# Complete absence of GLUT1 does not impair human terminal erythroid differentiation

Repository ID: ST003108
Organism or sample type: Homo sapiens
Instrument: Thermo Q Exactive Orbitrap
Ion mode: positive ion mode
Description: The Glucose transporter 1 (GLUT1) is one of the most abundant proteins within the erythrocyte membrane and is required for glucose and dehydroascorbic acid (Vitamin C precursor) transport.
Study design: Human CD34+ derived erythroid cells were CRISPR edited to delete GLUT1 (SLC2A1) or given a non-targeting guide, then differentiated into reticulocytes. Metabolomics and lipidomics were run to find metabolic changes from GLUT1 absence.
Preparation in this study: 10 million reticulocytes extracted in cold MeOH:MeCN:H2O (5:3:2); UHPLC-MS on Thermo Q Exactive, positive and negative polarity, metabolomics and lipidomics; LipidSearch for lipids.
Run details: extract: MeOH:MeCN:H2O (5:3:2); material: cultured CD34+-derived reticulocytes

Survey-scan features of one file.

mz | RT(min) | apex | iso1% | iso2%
100.113 | 3.73 | 1.1e6 | 7 | -
230.140 | 3.73 | 8.8e5 | 12 | -
241.203 | 3.73 | 3.3e5 | - | -
94.046 | 3.75 | 4.4e6 | - | -
123.040 | 3.75 | 8.7e5 | 14 | 16
151.035 | 3.75 | 7.9e5 | 15 | 16
82.538 | 3.75 | 6.7e5 | - | -
95.044 | 3.75 | 5.8e5 | - | -
758.568 | 3.75 | 5.8e5 | 49 | -
760.584 | 3.75 | 5.4e5 | 40 | 16
94.546 | 3.75 | 5.2e5 | - | -
132.041 | 3.75 | 3.9e5 | - | -
332.916 | 3.75 | 3.8e5 | - | -
291.890 | 3.75 | 3.8e5 | - | -
478.329 | 3.75 | 3.6e5 | 29 | -
400.763 | 3.75 | 3.2e5 | - | -
173.067 | 3.75 | 3.1e5 | - | -
184.985 | 3.76 | 8.0e6 | 5 | 39
165.991 | 3.76 | 4.9e6 | 5 | 42
207.017 | 3.76 | 4.7e6 | 8 | 39
131.534 | 3.76 | 4.3e6 | - | -
181.014 | 3.76 | 2.3e6 | 6 | 41
143.959 | 3.76 | 2.2e6 | - | -
73.533 | 3.76 | 1.6e6 | - | -
132.531 | 3.76 | 1.5e6 | - | -
143.981 | 3.76 | 1.5e6 | - | -
140.996 | 3.76 | 1.5e6 | 6 | 42
126.968 | 3.76 | 1.4e6 | - | -
124.965 | 3.76 | 1.4e6 | - | -
145.954 | 3.76 | 8.7e5 | - | -
226.012 | 3.76 | 7.3e5 | - | -
125.972 | 3.76 | 7.0e5 | - | -
126.960 | 3.76 | 5.5e5 | - | -
142.984 | 3.76 | 4.5e5 | - | -
289.889 | 3.76 | 4.3e5 | - | -
188.978 | 3.76 | 4.0e5 | - | -
703.574 | 3.76 | 3.7e5 | 48 | 19
145.980 | 3.76 | 3.5e5 | - | -
169.984 | 3.76 | 3.3e5 | - | -
293.885 | 3.76 | 3.3e5 | - | -
185.983 | 3.76 | 3.2e5 | - | -
330.915 | 3.76 | 3.2e5 | - | -
94.547 | 3.76 | 3.1e5 | - | -
334.911 | 3.76 | 3.1e5 | - | -
112.517 | 3.76 | 3.1e5 | - | -
139.988 | 3.77 | 2.7e7 | 4 | 40
98.962 | 3.77 | 2.3e6 | - | -
111.519 | 3.77 | 2.2e6 | - | -
69.995 | 3.77 | 1.2e6 | - | -
92.504 | 3.77 | 1.1e6 | - | -
140.985 | 3.77 | 4.4e5 | - | -
70.992 | 3.77 | 4.2e5 | - | -
132.035 | 3.77 | 4.2e5 | - | -
111.020 | 3.77 | 6.6e7 | - | -
112.018 | 3.77 | 2.6e7 | - | -
111.522 | 3.77 | 5.4e6 | - | -
102.034 | 3.77 | 5.1e6 | - | -
113.017 | 3.77 | 3.7e6 | - | -
81.521 | 3.77 | 3.1e6 | - | -
112.520 | 3.77 | 1.9e6 | - | -
109.522 | 3.77 | 1.7e6 | - | -
125.986 | 3.77 | 1.0e6 | - | -
114.017 | 3.77 | 9.5e5 | - | -
100.957 | 3.77 | 8.3e5 | - | -
167.013 | 3.77 | 8.1e5 | - | -
102.536 | 3.77 | 4.7e5 | - | -
122.547 | 3.77 | 4.3e5 | - | -
92.005 | 3.77 | 3.7e5 | - | -
113.519 | 3.77 | 3.4e5 | - | -
108.023 | 3.78 | 8.9e5 | - | -
112.518 | 3.78 | 7.1e5 | - | -
128.963 | 3.78 | 5.7e5 | - | -
90.507 | 3.78 | 2.0e7 | - | -
91.505 | 3.78 | 7.8e6 | - | -
99.513 | 3.78 | 6.9e6 | - | -
100.510 | 3.78 | 2.7e6 | - | -
496.339 | 3.78 | 1.9e6 | 27 | 5
91.009 | 3.78 | 1.4e6 | - | -
297.146 | 3.78 | 8.3e5 | 30 | -
91.006 | 3.78 | 7.7e5 | - | -
79.000 | 3.78 | 7.4e5 | - | -
138.980 | 3.78 | 6.6e5 | - | -
83.997 | 3.78 | 5.3e5 | - | -
92.007 | 3.78 | 5.1e5 | - | -
101.509 | 3.78 | 4.6e5 | - | -
100.014 | 3.78 | 4.4e5 | - | -
149.988 | 3.79 | 1.9e6 | 5 | -
140.951 | 3.79 | 1.9e6 | - | -
296.146 | 3.79 | 7.1e5 | 34 | -
124.956 | 3.79 | 4.7e5 | - | -
178.990 | 3.79 | 3.9e5 | - | -
150.996 | 3.79 | 3.3e5 | - | -
205.017 | 3.79 | 1.9e6 | 8 | -
158.986 | 3.79 | 1.3e6 | 5 | 16
223.988 | 3.79 | 1.1e6 | - | -
130.522 | 3.79 | 9.0e5 | - | -
195.993 | 3.79 | 6.0e5 | - | -
215.983 | 3.79 | 4.9e5 | - | -
116.524 | 3.79 | 3.6e5 | - | -
174.957 | 3.80 | 2.2e6 | 4 | 42
83.061 | 3.80 | 1.6e6 | - | -
133.930 | 3.80 | 1.1e6 | - | -
163.990 | 3.80 | 4.4e6 | 6 | -
115.964 | 3.80 | 4.4e6 | - | -
117.960 | 3.80 | 1.6e6 | - | -
200.995 | 3.80 | 6.7e5 | - | -
380.256 | 3.80 | 4.7e5 | 25 | -
110.009 | 3.80 | 4.7e5 | - | -
178.949 | 3.80 | 4.2e5 | - | -
190.967 | 3.80 | 3.7e5 | - | -
156.991 | 3.81 | 3.5e6 | 4 | -
182.962 | 3.81 | 6.0e5 | - | -
522.355 | 3.81 | 4.4e5 | 28 | -
161.995 | 3.81 | 3.1e5 | - | -
288.640 | 3.81 | 3.8e5 | - | -
110.521 | 3.82 | 5.8e5 | - | -
122.964 | 3.83 | 1.6e6 | - | -
116.972 | 3.83 | 8.3e5 | - | -
201.976 | 3.83 | 9.0e5 | - | -
203.971 | 3.83 | 3.4e5 | - | -
199.975 | 3.84 | 7.0e5 | - | -
284.910 | 3.85 | 5.0e5 | 14 | -
243.884 | 3.85 | 3.5e5 | - | -
242.883 | 3.85 | 3.3e5 | - | -
239.889 | 3.85 | 3.0e5 | - | -
241.883 | 3.86 | 2.8e6 | - | -
165.983 | 3.86 | 7.6e5 | - | -
283.910 | 3.86 | 3.7e5 | - | -
282.910 | 3.86 | 3.0e6 | - | -
213.983 | 3.86 | 7.3e5 | - | -
280.915 | 3.86 | 3.3e5 | - | -
129.934 | 3.88 | 3.2e5 | - | -
172.956 | 3.89 | 7.0e6 | 4 | 32
196.017 | 3.89 | 6.7e5 | - | -
112.967 | 3.89 | 5.4e5 | - | -
170.961 | 3.89 | 4.9e5 | - | -
131.930 | 3.90 | 3.9e6 | - | -
117.028 | 3.91 | 3.2e5 | - | -
82.997 | 3.92 | 9.5e5 | - | -
91.009 | 3.92 | 4.6e5 | - | -
111.024 | 3.93 | 4.8e5 | - | -
109.524 | 3.93 | 8.4e5 | - | -
89.011 | 3.93 | 5.3e5 | - | -
320.883 | 3.94 | 3.5e5 | - | -
137.987 | 3.95 | 1.9e6 | - | -
128.951 | 3.95 | 1.8e6 | - | -
149.940 | 3.95 | 5.3e5 | - | -
69.994 | 3.95 | 4.1e5 | - | -
154.990 | 3.95 | 4.8e7 | 4 | -
138.995 | 3.95 | 7.0e6 | 4 | -
111.969 | 3.95 | 5.5e6 | - | -
97.969 | 3.95 | 4.6e6 | 3 | -
328.915 | 3.95 | 3.3e6 | 10 | -
152.995 | 3.95 | 3.0e6 | 5 | -
72.938 | 3.95 | 2.3e6 | - | -
133.927 | 3.95 | 1.3e6 | - | -
146.980 | 3.95 | 1.2e6 | - | -
318.886 | 3.95 | 1.1e6 | - | -
155.990 | 3.95 | 1.0e6 | 14 | -
142.959 | 3.95 | 7.7e5 | - | -
67.997 | 3.95 | 6.9e5 | - | -
169.977 | 3.95 | 5.2e5 | - | -
137.000 | 3.95 | 4.4e5 | - | -
326.919 | 3.95 | 4.1e5 | - | -
114.972 | 3.95 | 4.0e5 | - | -
114.961 | 3.95 | 3.5e5 | - | -
183.985 | 3.95 | 3.4e5 | - | -
277.860 | 3.96 | 1.3e6 | 7 | 29
99.013 | 3.96 | 5.9e5 | - | -
285.893 | 3.96 | 1.2e6 | - | -
305.899 | 3.96 | 3.4e5 | - | -
141.958 | 3.97 | 3.5e7 | 3 | -
287.888 | 3.97 | 9.3e6 | 7 | 4
246.862 | 3.97 | 3.4e6 | 4 | 4
159.969 | 3.97 | 2.7e6 | - | -
264.872 | 3.97 | 7.7e5 | - | -
318.792 | 3.97 | 5.2e5 | - | -
259.894 | 3.97 | 5.1e5 | - | -
244.867 | 3.97 | 4.8e5 | - | -
359.818 | 3.97 | 3.7e5 | - | -
95.974 | 3.97 | 3.4e5 | - | -
112.956 | 3.97 | 3.0e5 | - | -
110.020 | 3.97 | 1.5e8 | - | -
89.507 | 3.97 | 1.4e8 | - | -
113.964 | 3.97 | 9.4e7 | 2 | -
182.985 | 3.97 | 3.3e7 | 4 | -
98.512 | 3.97 | 2.9e7 | - | -
110.522 | 3.97 | 1.1e7 | - | -
68.994 | 3.97 | 9.6e6 | - | -
109.023 | 3.97 | 9.0e6 | - | -
88.510 | 3.97 | 8.9e6 | - | -
90.009 | 3.97 | 8.9e6 | - | -
90.008 | 3.97 | 2.8e6 | - | -
144.982 | 3.97 | 2.6e6 | - | -
114.964 | 3.97 | 2.4e6 | 10 | -
139.963 | 3.97 | 2.2e6 | - | -
180.990 | 3.97 | 2.1e6 | 5 | -
97.515 | 3.97 | 1.9e6 | - | -
110.519 | 3.97 | 1.7e6 | - | -
99.014 | 3.97 | 1.6e6 | - | -
90.006 | 3.97 | 1.4e6 | - | -
96.961 | 3.97 | 9.3e5 | - | -
167.998 | 3.97 | 6.2e5 | - | -
112.520 | 3.97 | 5.5e5 | - | -
100.932 | 3.97 | 5.2e5 | - | -
117.028 | 3.97 | 4.9e5 | - | -
69.496 | 3.97 | 4.5e5 | - | -
103.956 | 3.97 | 3.6e5 | - | -
155.987 | 3.97 | 3.4e5 | - | -
119.014 | 3.97 | 3.2e5 | - | -
83.061 | 3.98 | 1.3e6 | - | -
91.009 | 3.98 | 5.8e5 | - | -
92.504 | 3.98 | 5.2e5 | - | -
79.000 | 3.98 | 3.8e5 | - | -
69.995 | 3.99 | 3.6e5 | - | -
82.997 | 3.99 | 6.2e5 | - | -
116.972 | 4.02 | 9.5e5 | - | -
125.964 | 4.02 | 6.7e5 | - | -
69.995 | 4.02 | 4.5e5 | - | -
122.964 | 4.03 | 4.4e5 | - | -
78.501 | 4.03 | 3.2e5 | - | -
79.000 | 4.03 | 5.1e5 | - | -
115.964 | 4.04 | 3.5e6 | - | -
112.967 | 4.04 | 1.1e6 | - | -
82.997 | 4.04 | 7.3e5 | - | -
77.999 | 4.04 | 7.8e6 | 6 | -
87.005 | 4.04 | 2.1e6 | - | -
126.972 | 4.04 | 2.0e6 | 4 | 4
89.009 | 4.04 | 1.6e6 | - | -
154.967 | 4.04 | 7.9e5 | - | -
125.964 | 4.04 | 7.6e5 | - | -
77.002 | 4.04 | 5.3e5 | - | -
140.962 | 4.04 | 5.1e5 | - | -
96.515 | 4.04 | 4.6e5 | - | -
193.930 | 4.04 | 3.8e5 | - | -
98.014 | 4.04 | 3.8e5 | - | -
122.964 | 4.04 | 3.6e5 | - | -
87.510 | 4.04 | 3.5e5 | - | -
138.480 | 4.04 | 3.3e5 | - | -
181.988 | 4.04 | 3.2e5 | - | -
131.974 | 4.05 | 2.8e6 | - | -
146.980 | 4.05 | 8.6e5 | - | -
110.522 | 4.08 | 3.0e6 | - | -
186.956 | 4.14 | 5.2e5 | 5 | -
158.961 | 4.16 | 2.0e6 | - | -
130.967 | 4.16 | 7.0e5 | - | -
